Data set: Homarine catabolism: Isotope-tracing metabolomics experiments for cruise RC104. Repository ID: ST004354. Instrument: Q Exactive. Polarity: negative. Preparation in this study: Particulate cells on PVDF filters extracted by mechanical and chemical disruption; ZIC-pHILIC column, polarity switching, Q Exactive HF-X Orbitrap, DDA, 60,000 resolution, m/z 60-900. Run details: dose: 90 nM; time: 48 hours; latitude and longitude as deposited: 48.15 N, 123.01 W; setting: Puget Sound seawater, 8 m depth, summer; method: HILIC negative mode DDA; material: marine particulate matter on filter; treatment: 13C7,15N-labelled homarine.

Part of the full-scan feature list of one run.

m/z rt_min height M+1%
406.8577 23.22 3.5e4 -
504.8336 23.22 3.4e4 -
365.8833 23.22 2.6e4 -
100.9979 23.24 5.5e4 -
184.0065 23.24 3.8e4 -
223.0829 23.24 3.4e4 -
112.9979 23.24 2.5e4 -
124.0585 23.24 2.3e4 -
83.0318 23.25 2.8e4 -
61.0255 23.25 2.8e4 -
158.0542 23.25 2.1e4 -
191.0930 23.27 3.5e4 -
164.0567 23.27 3.1e4 -
164.0648 23.27 3.0e4 -
654.7807 23.27 2.5e4 -
114.9850 23.29 1.2e5 -
107.0366 23.29 5.0e4 -
93.0444 23.29 4.4e4 -
128.0453 23.29 3.3e4 -
185.0824 23.29 3.2e4 -
188.0456 23.29 2.9e4 -
77.0132 23.33 3.9e4 -
283.6358 23.33 3.6e4 -
200.9565 23.35 7.7e4 -
313.9022 23.35 7.5e4 -
200.0934 23.35 4.5e4 -
212.1315 23.35 3.8e4 -
210.0777 23.35 3.1e4 -
129.0909 23.35 2.8e4 -
123.6655 23.37 3.0e4 -
206.9366 23.39 8.3e4 -
112.9842 23.39 4.2e4 -
74.9605 23.40 8.3e4 -
61.0357 23.40 6.6e4 -
357.8835 23.40 3.9e4 -
484.8377 23.42 1.1e5 -
196.9348 23.42 9.2e4 -
165.0658 23.42 4.4e4 -
157.0607 23.42 4.1e4 -
169.0508 23.42 3.7e4 -
